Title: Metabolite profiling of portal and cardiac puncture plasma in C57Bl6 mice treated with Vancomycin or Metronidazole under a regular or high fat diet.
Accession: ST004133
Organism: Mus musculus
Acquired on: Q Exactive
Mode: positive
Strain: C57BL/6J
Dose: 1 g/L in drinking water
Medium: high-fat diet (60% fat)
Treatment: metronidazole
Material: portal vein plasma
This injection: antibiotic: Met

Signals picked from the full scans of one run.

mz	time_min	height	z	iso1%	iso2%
185.164	0.36	1.7e5	-	-	-
90.976	0.36	1.6e5	-	-	-
129.138	0.36	1.6e5	-	-	-
244.273	0.36	1.5e5	-	-	-
80.947	0.36	1.5e5	-	-	-
114.066	0.36	1.5e5	-	-	-
182.984	0.36	2.4e5	-	-	-
240.179	0.37	1.1e6	1	12	-
79.021	0.38	9.4e5	-	-	-
100.075	0.40	2.6e5	-	-	-
163.132	0.40	1.2e6	-	-	-
196.153	0.40	6.6e5	-	-	-
135.101	0.40	4.6e5	-	-	-
296.043	0.43	5.1e5	-	-	-
146.979	0.45	3.2e5	-	-	-
171.148	0.46	5.2e5	-	-	-
100.075	0.50	2.5e5	-	-	-
131.533	0.51	4.6e5	-	-	-
135.101	0.51	4.3e5	-	-	-
111.020	0.51	4.1e5	-	-	-
132.530	0.51	1.9e5	-	-	-
163.132	0.52	1.0e6	-	-	-
117.138	0.52	2.0e5	-	-	-
79.021	0.53	9.0e5	-	-	-
83.060	0.54	1.8e5	-	-	-
171.148	0.55	6.2e5	-	-	-
163.132	0.56	1.0e6	-	-	-
130.060	0.59	3.5e5	-	-	-
117.138	0.60	1.7e5	-	-	-
74.096	0.61	2.4e6	-	-	-
74.096	0.65	2.1e6	-	-	-
131.533	0.65	5.5e5	-	-	-
111.020	0.65	4.8e5	-	-	-
132.530	0.65	2.3e5	-	-	-
112.017	0.65	2.0e5	-	-	-
144.981	0.67	4.9e5	-	-	-
135.101	0.69	3.6e5	-	-	-
100.075	0.69	2.6e5	-	-	-
226.011	0.69	2.3e5	-	-	-
100.111	0.70	2.0e5	-	-	-
135.101	0.72	3.5e5	-	-	-
184.985	0.77	6.8e5	-	-	-
171.148	0.77	6.1e5	-	-	-
86.096	0.77	5.4e5	1	5	-
130.060	0.78	4.3e5	-	-	-
135.101	0.78	3.4e5	-	-	-
114.091	0.78	2.7e5	-	-	-
74.096	0.79	1.3e6	-	-	-
135.101	0.80	3.5e5	-	-	-
130.060	0.85	4.6e5	-	-	-
173.077	0.85	3.0e5	-	-	-
130.060	0.88	4.6e5	-	-	-
74.096	0.90	1.2e6	-	-	-
135.101	0.90	3.5e5	-	-	-
186.980	0.91	2.6e5	1	5	-
131.533	0.91	5.1e5	-	-	-
223.987	0.91	4.7e5	-	-	-
132.530	0.91	2.3e5	-	-	-
171.148	0.92	6.2e5	-	-	-
173.077	0.93	3.5e5	-	-	-
171.148	0.95	5.7e5	-	-	-
130.060	0.98	4.8e5	-	-	-
194.065	0.98	1.9e5	-	-	-
163.132	0.99	9.2e5	-	-	-
171.148	0.99	5.8e5	-	-	-
177.038	0.99	2.4e5	-	-	-
148.038	1.00	1.7e5	1	9	-
74.096	1.01	1.1e6	-	-	-
163.132	1.01	9.1e5	-	-	-
211.111	1.04	3.6e5	1	19	-
250.036	1.06	8.2e5	1	9	5
151.096	1.08	1.8e6	-	-	-
250.986	1.08	1.3e6	-	-	-
168.122	1.08	3.9e5	-	-	-
369.349	1.10	1.1e6	1	28	4
367.333	1.10	1.5e5	-	-	-
114.091	1.11	2.3e5	-	-	-
171.148	1.11	5.8e5	-	-	-
171.148	1.13	6.2e5	-	-	-
130.060	1.14	4.6e5	-	-	-
131.533	1.16	6.0e5	-	-	-
132.531	1.16	2.6e5	-	-	-
135.101	1.17	3.1e5	-	-	-
171.148	1.18	5.8e5	-	-	-
196.125	1.19	2.2e5	-	-	-
241.002	1.20	6.6e5	-	-	-
130.060	1.20	5.3e5	-	-	-
519.012	1.20	2.2e5	-	-	-
473.955	1.20	2.0e5	-	-	-
212.148	1.20	1.9e5	-	-	-
163.132	1.20	9.0e5	-	-	-
163.132	1.22	8.9e5	-	-	-
130.060	1.22	5.0e5	-	-	-
74.096	1.22	1.1e6	-	-	-
171.148	1.23	5.7e5	-	-	-
195.122	1.24	2.7e6	-	-	-
300.199	1.24	3.9e5	-	-	-
171.148	1.25	6.9e5	1	10	-
144.981	1.25	6.1e5	1	6	65
256.174	1.27	3.9e5	-	-	-
74.096	1.30	1.0e6	-	-	-
296.043	1.30	5.4e5	-	-	-
173.077	1.30	2.3e5	1	9	-
85.039	1.31	2.7e5	-	-	-
130.060	1.32	6.0e5	-	-	-
171.148	1.32	5.9e5	-	-	-
86.096	1.34	3.2e5	-	-	-
171.148	1.34	5.1e5	-	-	-
217.103	1.34	2.9e5	1	10	-
135.101	1.35	3.0e5	-	-	-
163.132	1.36	8.2e5	-	-	-
239.147	1.38	9.1e5	-	-	-
312.885	1.39	8.5e5	-	-	-
506.790	1.39	4.3e5	-	-	-
508.788	1.39	4.2e5	-	-	-
504.792	1.39	2.5e5	-	-	-
409.837	1.39	2.4e5	-	-	-
407.839	1.39	1.8e5	-	-	-
213.936	1.39	1.6e5	-	-	-
310.887	1.39	8.5e5	-	-	-
140.106	1.39	2.4e5	1	11	-
510.786	1.39	2.3e5	-	-	-
605.740	1.39	1.6e5	-	-	-
114.986	1.40	7.4e5	-	-	-
188.957	1.40	2.0e5	-	-	-
190.956	1.40	1.6e5	-	-	-
411.835	1.40	1.5e5	-	-	-
116.984	1.41	7.6e5	-	-	-
314.883	1.41	2.4e5	-	-	-
130.060	1.41	3.2e5	-	-	-
308.889	1.41	2.6e5	-	-	-
792.699	1.48	1.6e5	1	59	-
706.607	1.50	1.5e5	1	55	27
696.588	1.50	3.0e5	1	65	-
688.596	1.50	2.6e5	-	-	-
768.570	1.50	2.2e5	-	-	-
76.732	1.50	1.9e5	-	-	-
293.209	1.51	3.1e5	1	20	-
311.219	1.51	2.6e5	-	-	-
736.581	1.51	2.0e5	-	-	-
146.979	1.51	1.7e5	-	-	-
319.224	1.52	3.9e5	1	25	-
700.227	1.52	2.0e5	1	54	-
219.209	1.52	1.6e5	-	-	-
689.601	1.52	1.5e5	-	-	-
673.585	1.52	1.5e5	-	-	-
295.224	1.52	9.7e5	1	20	-
776.223	1.52	3.9e5	1	73	63
663.566	1.52	3.2e5	1	47	-
277.214	1.52	2.9e5	-	-	-
76.733	1.52	2.9e5	-	-	-
684.197	1.52	2.7e5	1	56	50
368.337	1.52	2.6e5	-	-	-
610.179	1.53	5.0e5	1	58	41
564.425	1.53	2.0e5	1	37	-
682.534	1.53	1.6e5	1	41	-
692.619	1.54	1.1e6	1	19	-
367.333	1.54	8.4e5	-	-	-
532.436	1.54	5.6e5	-	-	-
383.328	1.54	4.9e5	1	30	-
660.551	1.54	2.6e5	1	52	-
638.567	1.54	2.5e5	-	-	-
515.410	1.54	2.2e5	-	-	-
658.536	1.54	4.0e5	1	47	-
708.505	1.54	2.8e5	1	54	-
175.147	1.54	2.7e5	1	19	-
147.116	1.54	2.6e5	-	-	-
243.209	1.54	2.5e5	-	-	-
702.206	1.55	7.5e5	1	62	41
636.551	1.55	4.9e5	1	49	-
161.132	1.55	3.6e5	-	-	-
219.173	1.55	3.2e5	-	-	-
698.602	1.55	3.1e5	1	50	-
626.210	1.55	2.2e5	1	57	-
680.474	1.55	1.6e6	1	51	12
371.355	1.55	1.3e6	1	10	-
536.162	1.55	1.3e6	1	45	31
666.613	1.55	1.1e6	1	52	14
634.535	1.55	4.3e5	1	49	-
639.335	1.55	3.4e5	1	20	-
610.535	1.55	2.8e5	1	37	-
516.425	1.55	2.3e5	1	36	-
622.308	1.55	2.2e5	1	24	-
533.440	1.55	2.0e5	-	-	-
612.551	1.55	1.9e5	1	44	17
662.567	1.55	1.8e5	-	-	-
339.287	1.55	1.8e5	-	-	-
628.189	1.56	1.0e6	1	51	41
638.332	1.56	8.6e5	-	-	-
621.305	1.56	6.5e5	-	-	-
552.194	1.56	1.8e5	-	-	-
371.098	1.57	1.1e6	1	30	19
682.357	1.57	4.1e5	-	-	-
144.981	1.57	3.4e5	-	-	-
554.172	1.57	8.2e5	1	46	32
447.344	1.58	5.5e5	1	28	-
423.344	1.58	2.8e5	1	30	-
151.096	1.58	7.5e5	-	-	-
548.298	1.58	5.9e5	1	34	-
419.313	1.58	5.1e5	1	29	-
371.313	1.58	2.3e5	1	29	-
683.360	1.58	1.6e5	1	28	-
531.271	1.59	7.5e5	1	36	-
223.062	1.59	5.9e5	-	-	-
445.117	1.59	2.8e5	1	37	26
391.281	1.59	8.7e5	-	-	-
363.250	1.59	4.5e5	1	25	-
393.203	1.59	2.8e5	1	26	-
488.391	1.59	2.4e5	-	-	-
283.173	1.59	1.9e5	-	-	-
758.497	1.59	1.7e5	1	36	-
637.300	1.59	1.4e6	1	37	8
202.016	1.59	5.4e5	-	-	-
377.226	1.59	4.2e5	-	-	-
475.376	1.59	3.8e5	1	37	-
463.128	1.59	3.8e5	1	43	27
297.080	1.59	3.5e5	-	-	-
745.510	1.59	3.5e5	-	-	-
480.154	1.59	2.2e5	1	48	30
502.407	1.59	1.8e5	-	-	-
420.329	1.60	6.4e5	1	27	-
248.021	1.60	3.0e5	-	-	-
461.396	1.60	2.3e5	-	-	-
447.381	1.60	2.0e5	1	33	-
190.070	1.60	1.8e5	-	-	-
546.398	1.60	1.7e5	-	-	-
474.376	1.60	3.3e5	-	-	-
405.370	1.60	2.3e5	-	-	-
572.412	1.60	2.0e5	1	46	-
443.334	1.60	1.7e5	-	-	-
403.230	1.61	2.6e5	-	-	-
353.118	1.61	2.5e5	-	-	-
632.432	1.61	1.8e5	1	46	-
723.423	1.61	1.7e5	1	52	-
172.114	1.62	1.2e6	1	10	-
788.280	1.62	1.9e5	1	48	-
432.329	1.62	2.0e6	1	27	5
415.303	1.62	1.7e6	1	19	-
558.396	1.62	1.1e6	1	31	-
544.381	1.62	9.0e5	1	30	-
518.366	1.62	8.1e5	-	-	-
149.023	1.62	5.7e5	-	-	-
460.360	1.62	5.1e5	1	38	-
446.345	1.62	4.5e5	-	-	-
279.230	1.62	4.4e5	1	24	-
431.349	1.62	3.6e5	1	33	-
281.245	1.62	3.5e5	1	28	-
732.483	1.62	3.4e5	1	38	-
746.500	1.62	2.9e5	1	55	-
429.320	1.62	2.4e5	-	-	-
437.285	1.62	2.0e5	-	-	-
477.391	1.62	1.9e5	-	-	-
492.423	1.62	1.6e5	-	-	-
718.467	1.63	2.3e6	1	41	13
512.283	1.63	6.5e5	1	26	-
279.157	1.63	5.8e5	1	16	-
227.199	1.63	5.1e5	-	-	-
418.313	1.63	4.5e5	-	-	-
337.141	1.63	4.2e5	1	18	14
204.086	1.63	4.1e5	-	-	-
397.292	1.63	3.9e5	1	22	-
618.416	1.63	3.0e5	-	-	-
251.045	1.63	3.0e5	-	-	-
535.321	1.63	2.9e5	1	31	-
705.455	1.63	2.9e5	1	32	-
458.344	1.63	2.3e5	-	-	-
395.204	1.63	1.9e5	-	-	-
171.137	1.63	1.8e5	-	-	-
344.225	1.63	1.8e5	-	-	-
744.483	1.63	1.7e5	-	-	-
172.169	1.63	1.7e5	-	-	-
467.224	1.63	1.6e5	-	-	-
506.236	1.63	1.4e6	1	28	-
199.168	1.63	5.5e5	1	15	-
668.250	1.63	3.7e5	1	34	-
401.287	1.63	2.7e5	-	-	-
518.402	1.63	2.6e5	-	-	-
345.254	1.63	2.0e5	-	-	-
730.467	1.63	2.0e5	1	56	-
220.135	1.63	1.7e5	-	-	-
534.267	1.63	1.7e5	1	40	-
501.339	1.63	1.7e5	-	-	-
182.080	1.64	1.4e6	1	9	-
516.350	1.64	1.3e6	1	32	-
430.313	1.64	1.2e6	1	26	-
790.524	1.64	7.5e5	1	44	-
556.271	1.64	6.9e5	1	32	-
150.054	1.64	5.3e5	-	-	-
590.386	1.64	5.2e5	1	35	-
413.287	1.64	4.6e5	-	-	-
387.271	1.64	4.3e5	-	-	-
576.371	1.64	3.3e5	1	29	-
414.225	1.64	2.7e5	1	28	-
489.208	1.64	2.7e5	1	28	-
444.329	1.64	2.3e5	1	40	-
519.370	1.64	2.2e5	-	-	-
313.141	1.64	2.1e5	-	-	-
469.386	1.64	1.6e5	-	-	-
222.096	1.64	1.5e5	-	-	-
163.074	1.64	1.8e6	1	10	-
690.436	1.64	1.7e6	1	43	11
404.298	1.64	1.2e6	1	22	-
343.151	1.64	8.5e5	1	22	-
704.452	1.64	7.0e5	-	-	-
299.256	1.64	5.6e5	1	20	-
402.282	1.64	5.5e5	1	25	-
716.452	1.64	5.3e5	1	38	-
116.052	1.64	4.0e5	-	-	-
474.338	1.64	2.1e5	-	-	-
505.354	1.64	2.1e5	-	-	-
695.391	1.64	2.1e5	-	-	-
205.085	1.64	2.0e5	-	-	-
473.344	1.64	1.6e5	-	-	-
445.365	1.64	6.6e5	1	30	-
416.296	1.64	6.2e5	1	24	-
321.164	1.64	6.1e5	1	15	-
373.256	1.64	4.3e5	-	-	-
490.371	1.64	4.1e5	1	38	-
604.402	1.64	3.7e5	1	29	-
360.178	1.64	3.6e5	-	-	-
702.436	1.64	2.5e5	1	41	-
387.308	1.64	1.8e5	-	-	-
353.136	1.64	1.7e5	-	-	-
459.380	1.64	1.5e5	-	-	-
390.282	1.65	4.9e5	-	-	-
164.033	1.65	4.2e5	-	-	-
376.266	1.65	3.9e5	1	26	-
297.240	1.65	3.9e5	1	24	-
330.261	1.65	3.2e5	-	-	-
504.278	1.65	2.4e5	-	-	-
446.236	1.65	1.9e5	-	-	-
316.246	1.65	1.6e5	-	-	-
676.420	1.65	9.0e5	1	36	12
762.492	1.65	8.3e5	1	43	-
443.309	1.65	4.8e5	1	28	-
442.168	1.65	4.0e5	1	31	-
688.420	1.65	3.5e5	1	43	-
562.355	1.65	3.3e5	1	31	-
269.097	1.65	3.2e5	-	-	-
269.245	1.65	2.5e5	-	-	-
225.183	1.65	2.0e5	-	-	-
149.059	1.65	1.7e5	-	-	-
521.417	1.65	1.5e5	-	-	-
748.476	1.66	1.2e6	1	46	10
662.406	1.66	1.1e6	1	38	9
223.168	1.66	5.9e5	1	17	-
578.255	1.66	3.7e5	1	34	-
264.052	1.66	3.2e5	-	-	-
184.096	1.66	2.9e5	-	-	-
734.270	1.66	2.1e5	-	-	-
251.199	1.66	1.9e5	-	-	-
250.986	1.66	1.6e5	-	-	-
303.229	1.66	2.6e5	-	-	-
781.464	1.66	2.0e5	-	-	-
674.405	1.66	1.9e5	1	42	-
473.308	1.67	1.3e6	-	-	-
446.307	1.67	1.1e6	-	-	-
504.351	1.67	6.1e5	-	-	-
648.390	1.67	5.6e5	1	45	-
559.380	1.67	5.3e5	-	-	-
734.462	1.67	4.8e5	1	39	-
487.323	1.67	2.9e5	-	-	-
614.239	1.67	2.6e5	-	-	-
604.437	1.67	2.6e5	1	42	-
463.375	1.67	2.4e5	-	-	-
541.370	1.67	2.3e5	-	-	-
460.323	1.67	2.0e5	1	43	-
481.274	1.67	1.9e5	-	-	-
415.278	1.67	1.6e5	-	-	-
590.422	1.67	4.7e5	-	-	-
455.297	1.67	3.2e5	1	33	-
285.092	1.67	2.9e5	-	-	-
250.036	1.67	2.4e5	-	-	-
165.090	1.67	2.2e5	-	-	-
581.362	1.67	2.1e5	-	-	-
495.290	1.67	1.9e5	-	-	-
660.390	1.67	1.8e5	-	-	-
189.163	1.68	1.5e5	-	-	-
490.334	1.68	2.3e6	1	32	-
223.987	1.68	6.1e5	-	-	-
135.116	1.68	3.4e5	-	-	-
243.209	1.68	3.1e5	-	-	-
92.335	1.68	1.8e5	-	-	-
203.178	1.68	1.8e5	-	-	-
326.147	1.68	1.7e5	-	-	-
257.224	1.68	1.6e5	-	-	-
666.613	1.69	1.2e6	1	49	-
634.374	1.69	5.0e5	1	32	-
441.281	1.69	3.6e5	-	-	-
385.343	1.69	3.2e5	-	-	-
121.100	1.69	2.3e5	-	-	-
219.209	1.69	1.9e5	-	-	-
305.245	1.69	1.5e5	-	-	-
562.391	1.69	2.2e6	1	35	7
476.319	1.69	2.2e6	1	27	5
467.258	1.69	1.5e6	1	25	-
459.292	1.69	1.5e6	-	-	-
545.365	1.69	6.8e5	-	-	-
119.085	1.69	6.5e5	-	-	-
527.354	1.69	3.4e5	-	-	-
